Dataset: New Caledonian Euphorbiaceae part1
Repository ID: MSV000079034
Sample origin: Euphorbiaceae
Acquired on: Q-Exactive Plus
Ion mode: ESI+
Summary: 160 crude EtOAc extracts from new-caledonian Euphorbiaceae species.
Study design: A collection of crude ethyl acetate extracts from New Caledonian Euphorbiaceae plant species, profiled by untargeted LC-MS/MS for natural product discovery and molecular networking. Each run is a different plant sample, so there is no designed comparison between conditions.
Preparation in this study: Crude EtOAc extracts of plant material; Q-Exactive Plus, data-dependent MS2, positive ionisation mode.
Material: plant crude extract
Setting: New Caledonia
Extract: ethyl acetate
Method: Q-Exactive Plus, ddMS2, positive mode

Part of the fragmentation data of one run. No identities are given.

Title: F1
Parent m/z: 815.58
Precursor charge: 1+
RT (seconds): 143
815.5807	100
229.7534	1
58.0189	1
228.0652	1
END

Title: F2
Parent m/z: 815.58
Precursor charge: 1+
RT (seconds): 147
815.5807	100
64.0937	9
81.0506	1
794.2587	1
600.2343	1
245.9203	1
242.8181	1
145.0811	1
253.0565	1
END

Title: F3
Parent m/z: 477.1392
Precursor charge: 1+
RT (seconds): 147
195.0287	100
261.0392	82
219.0288	52
165.0181	20
243.0287	19
191.0337	18
147.0438	12
177.0182	10
297.0758	8
193.0133	8
END

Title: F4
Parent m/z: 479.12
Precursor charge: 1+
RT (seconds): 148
151.0389	100
195.0287	17
332.0477	14
262.0424	12
196.0320	12
261.0392	9
181.0491	7
220.0318	7
219.0287	6
331.0449	6
END

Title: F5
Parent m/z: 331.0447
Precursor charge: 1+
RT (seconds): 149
299.0183	100
331.0445	55
316.0211	54
271.0235	14
300.0223	11
317.0242	5
63.9053	4
114.0914	3
137.0596	3
315.0150	3
END

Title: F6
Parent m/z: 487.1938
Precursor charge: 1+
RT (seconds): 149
412.1486	100
487.1935	40
114.0914	33
394.1372	20
382.1383	20
397.1236	18
413.1547	12
229.8866	6
407.9998	4
411.1422	4
END

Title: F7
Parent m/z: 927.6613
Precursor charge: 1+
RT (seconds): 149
927.6609	100
END

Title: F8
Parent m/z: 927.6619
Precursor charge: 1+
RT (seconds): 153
927.6606	100
END

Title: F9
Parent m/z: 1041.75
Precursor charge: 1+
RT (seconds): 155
1041.7474	100
1040.7451	88
END

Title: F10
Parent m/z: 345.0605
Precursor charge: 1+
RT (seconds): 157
313.0339	100
330.0366	94
345.0602	74
314.0393	15
285.0390	13
315.0129	11
331.0399	8
329.0294	5
114.0914	4
312.0268	3
END

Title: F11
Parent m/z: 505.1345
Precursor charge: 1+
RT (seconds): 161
177.0544	100
145.0283	43
233.0444	24
191.0338	13
195.0286	11
205.0496	8
223.0598	7
197.0443	6
178.0580	6
114.0912	5
END

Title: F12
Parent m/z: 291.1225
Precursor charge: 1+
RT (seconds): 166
249.1116	100
231.1011	71
291.1220	36
187.0749	29
216.0776	25
159.0801	20
170.0721	17
171.0800	14
189.0905	12
204.0777	10
END

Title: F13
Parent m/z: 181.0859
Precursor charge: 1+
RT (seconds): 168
181.0856	100
121.0648	47
166.0623	35
93.0702	34
91.0546	20
149.0594	16
103.0546	11
174.9850	10
138.0672	8
116.9719	7
END

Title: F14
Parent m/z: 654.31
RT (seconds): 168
114.0913	100
205.0470	83
291.1219	63
228.1590	40
247.0930	16
209.1652	16
458.0818	12
185.9475	12
243.8320	12
73.8841	12
END

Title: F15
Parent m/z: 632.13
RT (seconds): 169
153.0179	100
151.0387	80
114.0912	19
154.0213	13
167.0702	10
191.0337	9
152.0424	8
251.0553	8
233.0442	7
228.1582	6
END

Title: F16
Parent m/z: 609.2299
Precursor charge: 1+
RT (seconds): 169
412.1486	100
394.1386	31
397.1240	31
382.1385	26
609.2302	24
234.0852	19
114.0915	17
379.1137	16
413.1530	13
383.1446	13
END

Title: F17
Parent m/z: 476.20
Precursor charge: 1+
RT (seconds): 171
234.0858	100
235.0892	26
219.0625	11
189.0523	7
114.0917	5
476.1954	3
220.0646	2
END

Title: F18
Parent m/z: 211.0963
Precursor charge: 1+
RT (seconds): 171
179.0699	100
123.0440	26
151.0751	23
105.0701	9
193.0854	8
133.0645	8
180.0730	8
211.0964	5
137.0595	5
167.0698	4
END

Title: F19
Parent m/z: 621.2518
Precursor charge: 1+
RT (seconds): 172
396.1386	100
621.2511	42
189.0519	37
381.1154	33
395.1312	25
397.1459	24
367.1361	20
263.0888	9
409.1462	9
234.0860	8
END

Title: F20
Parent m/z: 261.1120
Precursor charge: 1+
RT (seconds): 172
201.0907	100
219.1012	60
189.0907	47
186.0671	15
141.0696	12
169.0644	11
159.0802	10
261.1107	10
174.0672	9
202.0938	9
END

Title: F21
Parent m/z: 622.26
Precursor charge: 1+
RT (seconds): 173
396.1382	100
189.0518	41
397.1433	41
381.1145	33
367.1354	24
622.2539	24
395.1294	18
382.1207	10
368.1389	10
409.1452	9
END

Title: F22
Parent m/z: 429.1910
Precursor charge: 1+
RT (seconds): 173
365.1382	100
181.0857	93
343.1173	75
381.1316	63
358.1411	48
368.1613	45
166.0621	43
353.1380	42
380.1614	35
349.1440	33
END

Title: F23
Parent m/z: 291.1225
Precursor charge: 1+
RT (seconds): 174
249.1118	100
231.1012	75
291.1230	32
187.0751	25
216.0777	25
159.0802	20
170.0726	15
171.0801	14
189.0907	13
204.0774	9
END

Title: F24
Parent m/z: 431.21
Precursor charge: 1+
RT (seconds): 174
181.0856	100
166.0623	45
195.1015	29
207.1021	20
231.1013	19
366.1415	13
114.0914	10
182.0892	5
382.1343	5
344.1214	5
END

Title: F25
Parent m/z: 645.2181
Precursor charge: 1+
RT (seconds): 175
177.0907	100
163.0751	41
137.0595	24
327.1222	12
153.0180	10
131.0491	9
195.1016	7
178.0944	4
151.0748	3
342.1453	3
END

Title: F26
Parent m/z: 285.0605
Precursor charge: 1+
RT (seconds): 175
153.0180	100
69.0340	13
97.0286	10
55.0185	8
127.0389	5
115.0389	4
71.0133	4
85.0289	4
154.0213	4
171.0286	4
END

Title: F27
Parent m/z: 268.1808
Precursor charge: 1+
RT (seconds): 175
74.0969	100
195.0914	46
268.1803	14
175.1228	12
196.0949	4
END

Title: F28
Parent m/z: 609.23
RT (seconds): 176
412.1490	100
397.1252	28
394.1376	28
382.1380	24
413.1523	17
609.2274	17
114.0912	17
383.1433	12
379.1129	10
411.1406	9
END

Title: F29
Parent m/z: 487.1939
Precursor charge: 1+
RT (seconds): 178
189.0518	100
427.1705	51
487.1932	34
167.0704	32
114.0914	23
153.0518	22
190.0560	11
399.9467	6
345.1471	6
203.2464	5
END

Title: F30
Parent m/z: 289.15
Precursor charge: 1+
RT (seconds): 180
195.0914	100
289.1522	23
196.0949	21
94.0653	10
92.0496	2
END

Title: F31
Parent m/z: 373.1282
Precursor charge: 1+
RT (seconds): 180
153.0180	100
175.0752	25
171.0801	17
143.0854	8
203.1066	4
154.0218	4
177.0907	3
114.0914	2
END

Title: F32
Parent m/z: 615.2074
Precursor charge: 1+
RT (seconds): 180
153.0179	100
167.0701	56
291.1222	31
181.0858	20
63.9210	18
249.1115	18
231.1019	17
193.0859	14
63.9247	8
107.0495	7
END

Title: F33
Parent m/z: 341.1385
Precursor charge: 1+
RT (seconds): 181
309.1114	100
265.0853	58
114.0914	18
137.0593	12
310.1152	11
291.1009	9
271.0953	4
266.0919	4
309.0750	3
175.0746	3
END

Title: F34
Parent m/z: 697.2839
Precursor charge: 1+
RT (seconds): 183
425.1557	100
64.0014	88
291.1192	50
189.0512	50
607.2088	29
411.1381	26
277.1044	25
622.2328	24
412.1456	13
591.2178	12
END

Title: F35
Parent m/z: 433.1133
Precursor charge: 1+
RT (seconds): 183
105.0336	100
181.0490	15
233.0438	14
85.0286	13
247.0598	13
275.0545	11
205.0497	11
209.0445	5
177.0175	4
243.0268	4
END

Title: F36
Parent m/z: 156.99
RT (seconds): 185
115.9640	100
125.0024	84
106.9920	65
74.9379	29
97.0078	26
133.9744	19
126.9552	13
78.9974	12
92.9483	11
53.9397	9
END

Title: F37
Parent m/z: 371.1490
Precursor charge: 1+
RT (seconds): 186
339.1220	100
293.1166	28
311.1270	24
265.0832	20
321.1114	19
296.1024	19
340.1262	16
266.0928	15
264.0775	10
277.0847	10
END

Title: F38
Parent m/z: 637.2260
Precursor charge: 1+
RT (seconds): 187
440.1438	100
425.1217	18
153.0175	14
297.9522	9
455.5216	8
64.8939	8
81.0116	8
END

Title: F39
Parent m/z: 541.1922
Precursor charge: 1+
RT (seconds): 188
195.0648	100
169.0493	14
185.0802	13
184.0729	11
154.0623	4
81.0338	4
114.0916	3
196.0694	2
153.0541	2
END

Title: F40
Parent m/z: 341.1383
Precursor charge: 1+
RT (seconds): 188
309.1115	100
265.0853	52
310.1154	12
266.0907	6
114.0911	4
281.1163	3
252.0782	3
END

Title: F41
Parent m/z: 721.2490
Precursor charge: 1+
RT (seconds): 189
359.1487	100
63.9732	80
287.0541	79
301.0705	57
189.0912	34
137.0595	32
313.0702	30
289.0708	25
151.0750	25
295.0956	23
END

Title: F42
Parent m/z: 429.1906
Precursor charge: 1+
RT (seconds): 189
343.1173	100
181.0856	88
365.1373	74
358.1409	62
371.1479	38
166.0625	29
380.1603	29
381.1306	25
202.0983	19
204.0754	19
END

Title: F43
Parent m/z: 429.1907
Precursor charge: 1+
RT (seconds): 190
181.0855	100
343.1169	98
365.1376	54
358.1405	54
344.1207	43
371.1487	42
166.0622	33
366.1408	26
381.1290	26
380.1609	25
END

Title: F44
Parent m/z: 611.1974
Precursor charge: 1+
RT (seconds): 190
209.0441	100
151.0750	25
235.0961	24
89.0599	6
233.0448	6
217.0863	5
201.0902	5
199.0758	5
191.0332	5
275.0533	4
END

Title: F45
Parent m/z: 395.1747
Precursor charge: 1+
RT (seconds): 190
98.0966	100
311.1164	48
182.1536	14
63.8866	10
312.1200	5
96.0809	3
99.1001	3
395.1726	2
END

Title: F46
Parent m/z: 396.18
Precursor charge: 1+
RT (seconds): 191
98.0966	100
311.1165	42
182.1534	14
312.1191	11
99.0998	8
96.0811	3
114.0912	3
183.1567	3
57.0704	2
END

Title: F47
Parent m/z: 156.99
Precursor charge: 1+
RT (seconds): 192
115.9641	100
125.0024	85
106.9920	68
74.9380	30
97.0078	27
133.9744	19
78.9974	12
126.9552	11
53.9397	10
92.9482	9
END

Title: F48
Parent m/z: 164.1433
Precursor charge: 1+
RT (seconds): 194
164.1429	100
113.9636	54
131.9740	13
72.9375	10
55.9350	10
90.9479	8
131.0488	4
135.9447	3
105.9349	3
121.0646	3
END

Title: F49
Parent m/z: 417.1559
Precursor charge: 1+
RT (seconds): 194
167.0698	100
417.1560	93
181.0491	51
193.0854	24
98.0964	24
191.0695	23
173.0594	22
177.0914	17
175.0756	17
171.0805	13
END

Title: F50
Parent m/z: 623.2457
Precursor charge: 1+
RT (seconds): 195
412.1486	100
623.2427	35
189.0518	34
382.1375	33
394.1400	32
397.1247	28
425.1563	27
413.1513	18
381.1295	15
380.1217	14
END

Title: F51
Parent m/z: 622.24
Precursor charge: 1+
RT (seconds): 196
189.0520	100
412.1485	94
425.1557	72
394.1382	36
382.1378	34
380.1225	33
397.1252	27
381.1299	16
411.1405	15
607.2128	8
END

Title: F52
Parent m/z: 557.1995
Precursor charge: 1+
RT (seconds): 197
557.2005	100
153.0179	63
167.0698	7
425.1544	7
407.1454	6
253.8358	4
496.4012	4
209.2356	4
83.0048	3
END

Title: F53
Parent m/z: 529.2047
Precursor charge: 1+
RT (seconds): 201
454.1592	100
439.1356	46
529.2040	44
436.1482	39
424.1473	22
455.1625	20
425.1528	18
453.1504	10
421.1244	8
499.1956	7
END

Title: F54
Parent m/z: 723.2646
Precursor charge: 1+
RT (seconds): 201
167.0698	100
153.0181	70
193.0850	33
161.0592	23
133.0643	10
105.0706	6
444.2411	6
235.8592	5
191.1960	4
57.9391	4
END

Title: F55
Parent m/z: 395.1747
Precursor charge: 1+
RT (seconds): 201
98.0966	100
311.1164	50
182.1535	14
63.9027	7
312.1190	4
63.9065	4
96.0809	3
57.0704	3
END

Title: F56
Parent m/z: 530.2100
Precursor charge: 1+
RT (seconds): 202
454.1586	100
455.1612	70
439.1331	56
64.8826	35
425.1531	31
436.1486	31
440.1377	30
189.0517	23
424.1473	23
530.2064	22
END

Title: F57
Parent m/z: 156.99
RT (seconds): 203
115.9641	100
125.0024	81
106.9921	59
74.9380	28
97.0078	25
133.9744	18
78.9974	12
126.9552	11
92.9484	11
53.9397	9
END

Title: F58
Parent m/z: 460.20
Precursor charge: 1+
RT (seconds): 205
234.0861	100
235.0897	22
219.0626	11
189.0523	6
247.0943	3
460.2006	3
END

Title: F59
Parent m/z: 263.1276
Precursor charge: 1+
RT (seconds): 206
175.0752	100
171.0802	54
143.0854	37
203.1063	19
177.0907	15
176.0783	7
63.9035	6
172.0834	4
128.0617	4
188.0830	3
END

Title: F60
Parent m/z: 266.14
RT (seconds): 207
266.1382	100
207.1012	49
236.0917	28
176.0829	28
66.0178	7
220.0961	7
174.0913	6
135.1181	4
220.9053	3
92.1140	3
END

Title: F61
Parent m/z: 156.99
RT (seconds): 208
115.9640	100
125.0024	71
106.9920	57
74.9380	30
97.0078	20
133.9744	18
78.9974	10
92.9482	10
126.9552	9
53.9396	7
END

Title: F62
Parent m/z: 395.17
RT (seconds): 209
98.0966	100
311.1167	50
182.1537	16
312.1185	6
114.0913	4
END

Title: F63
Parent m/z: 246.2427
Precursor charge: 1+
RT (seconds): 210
246.2422	100
228.2323	12
88.0759	11
106.0862	10
102.0914	4
57.0705	4
70.0656	3
230.9070	1
223.9181	1
68.8949	1
END

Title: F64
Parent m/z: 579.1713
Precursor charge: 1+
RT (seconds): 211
209.0443	100
167.0701	19
210.0477	18
83.0496	7
251.0910	7
177.0181	6
205.0858	6
233.0446	6
103.0392	5
181.0493	5
END

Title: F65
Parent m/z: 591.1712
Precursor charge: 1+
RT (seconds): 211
209.0443	100
123.0442	32
263.0912	21
199.0752	20
95.0495	18
245.0807	17
217.0859	11
141.0544	9
67.0548	8
275.0549	7
END

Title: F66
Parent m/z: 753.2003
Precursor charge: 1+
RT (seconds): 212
601.1539	100
631.1630	99
491.1147	52
583.1407	42
753.2005	29
445.1091	20
423.1245	19
231.0261	15
632.1648	14
561.1202	9
END

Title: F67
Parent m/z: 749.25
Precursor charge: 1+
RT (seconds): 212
209.0443	100
210.0477	14
251.0911	10
251.0548	7
275.0546	6
233.0451	5
103.0393	5
233.0806	5
167.0705	4
123.0440	4
END

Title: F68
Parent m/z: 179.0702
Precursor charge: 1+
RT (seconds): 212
161.0595	100
133.0647	44
179.0702	28
151.0752	8
162.0628	5
105.0702	5
134.0680	2
END

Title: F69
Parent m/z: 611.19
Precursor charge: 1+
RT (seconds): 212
209.0442	100
210.0477	52
211.0496	12
95.0494	8
275.0546	7
167.0700	6
233.0439	6
234.0474	6
247.0603	6
251.0912	5
END

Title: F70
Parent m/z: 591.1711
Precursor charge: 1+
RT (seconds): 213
209.0441	100
123.0441	38
95.0495	20
263.0915	20
199.0750	19
210.0473	16
245.0806	15
217.0855	11
141.0543	11
67.0548	9
END

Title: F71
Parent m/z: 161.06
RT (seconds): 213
133.0647	100
105.0701	75
161.0594	39
104.0622	6
119.9570	6
115.0543	6
134.0679	5
132.0570	4
79.0547	3
143.0600	3
END

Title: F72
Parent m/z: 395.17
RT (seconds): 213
98.0967	100
311.1169	54
182.1539	15
312.1187	5
END

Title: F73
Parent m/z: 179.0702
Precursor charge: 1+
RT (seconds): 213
161.0594	100
133.0647	48
179.0701	26
162.0627	21
134.0680	8
105.0700	7
151.0751	7
174.9848	3
END

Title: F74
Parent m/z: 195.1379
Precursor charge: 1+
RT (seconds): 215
81.0702	100
93.0701	65
135.1165	59
67.0548	46
95.0857	44
133.1008	43
107.0856	42
91.0543	33
79.0546	30
118.9249	29
END

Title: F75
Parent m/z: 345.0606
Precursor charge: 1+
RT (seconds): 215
313.0337	100
330.0363	95
345.0599	72
285.0386	12
314.0382	12
315.0132	10
331.0403	9
329.0291	7
301.0355	4
312.0260	4
END

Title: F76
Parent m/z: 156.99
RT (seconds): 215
115.9641	100
125.0025	77
106.9921	54
74.9380	32
133.9744	24
97.0078	24
92.9484	12
126.9554	11
78.9974	9
53.9397	8
END

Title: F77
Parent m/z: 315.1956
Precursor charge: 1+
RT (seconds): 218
163.0750	100
165.1270	20
189.0904	17
203.1058	17
297.1841	14
121.1012	13
135.0802	12
177.0908	12
107.0856	10
135.1167	9
END

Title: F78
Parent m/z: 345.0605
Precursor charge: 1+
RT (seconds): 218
313.0338	100
330.0363	94
345.0598	76
314.0381	14
285.0389	12
315.0131	12
331.0400	8
329.0291	7
301.0332	3
286.0108	3
END

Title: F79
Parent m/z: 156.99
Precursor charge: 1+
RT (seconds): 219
115.9641	100
125.0024	76
106.9921	58
74.9380	32
97.0078	23
133.9744	21
92.9484	12
78.9974	10
126.9554	9
53.9397	7
END

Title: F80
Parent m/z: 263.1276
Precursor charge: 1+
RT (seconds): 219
175.0751	100
171.0800	50
143.0853	34
203.1063	14
177.0906	14
176.0784	6
172.0836	4
128.0617	3
END

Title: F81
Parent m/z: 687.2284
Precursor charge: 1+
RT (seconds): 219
163.0751	100
175.0750	92
171.0801	83
203.1061	56
177.0905	54
137.0595	52
131.0488	28
143.0854	14
153.0182	11
237.1116	10
END

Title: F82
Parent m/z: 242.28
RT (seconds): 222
242.2839	100
142.1588	13
186.2213	9
208.8833	6
184.2057	4
236.8772	2
231.8993	2
113.9639	1
190.8726	1
218.8685	1
END

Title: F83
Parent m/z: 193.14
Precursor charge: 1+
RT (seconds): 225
119.0491	100
120.0524	15
193.1414	11
100.0758	8
72.0447	4
END

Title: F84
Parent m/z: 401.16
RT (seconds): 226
313.1061	100
313.1427	80
181.0492	25
300.0985	20
341.1366	15
281.1165	13
249.0903	11
313.0714	6
314.1113	6
253.1215	6
END

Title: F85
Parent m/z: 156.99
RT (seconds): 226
115.9640	100
125.0024	66
106.9920	46
74.9380	31
133.9744	21
97.0078	19
92.9483	11
78.9974	10
126.9552	7
53.9397	6
END

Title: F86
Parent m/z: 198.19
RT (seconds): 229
165.0543	100
166.0576	33
151.0387	4
167.0592	2
END

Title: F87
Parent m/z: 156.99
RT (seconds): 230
115.9642	100
125.0025	63
106.9921	45
74.9380	31
133.9745	21
97.0079	20
92.9484	10
126.9555	8
78.9974	7
53.9397	6
END

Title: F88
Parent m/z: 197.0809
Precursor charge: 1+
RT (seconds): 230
165.0544	100
166.0577	20
197.0805	4
END

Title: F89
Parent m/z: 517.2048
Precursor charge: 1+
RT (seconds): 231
276.0960	100
189.0525	13
277.1020	7
261.0722	7
411.2563	4
312.2621	3
210.8846	3
369.8011	3
54.9202	3
56.0197	3
END

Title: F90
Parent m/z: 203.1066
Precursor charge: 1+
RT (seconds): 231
203.1064	100
175.1115	23
188.0830	21
157.1011	11
174.0674	10
175.0752	9
107.0494	9
160.0880	7
185.0962	6
147.1166	6
END

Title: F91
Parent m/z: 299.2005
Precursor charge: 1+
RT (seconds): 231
163.0751	100
123.1169	52
203.1063	50
215.1062	25
229.1223	22
189.0908	19
135.0802	16
299.1996	14
81.0703	13
177.0906	11
END

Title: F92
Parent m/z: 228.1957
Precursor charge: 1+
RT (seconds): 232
95.0858	100
109.1013	66
83.0858	47
81.0703	40
67.0548	35
55.0549	22
69.0704	21
212.0650	20
175.1479	20
97.1015	19
END

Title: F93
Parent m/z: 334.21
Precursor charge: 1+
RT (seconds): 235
300.2079	100
267.1739	79
301.2113	55
268.1773	37
197.0960	35
285.1843	22
188.1194	21
111.0806	15
163.0750	13
214.1344	12
END

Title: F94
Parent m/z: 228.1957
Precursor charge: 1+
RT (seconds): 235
95.0858	100
109.1013	65
83.0859	41
81.0703	35
67.0548	33
69.0704	22
97.1015	22
55.0549	17
175.1479	17
133.1011	15
END

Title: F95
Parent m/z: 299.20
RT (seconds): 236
267.1740	100
197.0959	98
211.1114	74
239.1424	65
199.1112	64
147.0802	62
173.0958	60
225.1270	53
299.1992	51
281.1899	50
END

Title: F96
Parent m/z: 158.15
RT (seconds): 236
125.0025	100
158.1538	94
106.9922	92
128.9507	83
55.9351	67
102.0916	44
135.9452	44
97.0079	34
117.9596	24
146.9612	21
END

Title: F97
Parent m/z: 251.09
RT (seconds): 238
251.0910	100
236.0676	46
218.0572	36
204.9278	4
237.0722	2
91.0577	2
57.0707	2
191.0334	2
155.9740	2
111.1458	2
END

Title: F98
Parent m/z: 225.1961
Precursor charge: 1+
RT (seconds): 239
225.1958	100
100.1123	85
143.1177	19
83.0859	13
61.0402	9
153.0905	6
57.0704	4
101.1158	3
55.0548	3
97.0652	2
END

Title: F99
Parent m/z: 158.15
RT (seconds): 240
125.0024	100
106.9921	77
128.9506	71
55.9350	62
135.9451	33
97.0078	32
158.1536	28
146.9611	23
117.9595	21
78.9974	16
END

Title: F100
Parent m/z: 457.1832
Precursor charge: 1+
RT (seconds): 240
234.0856	100
219.0621	11
235.0876	5
159.1172	5
95.0859	5
128.9843	5
129.0947	4
END
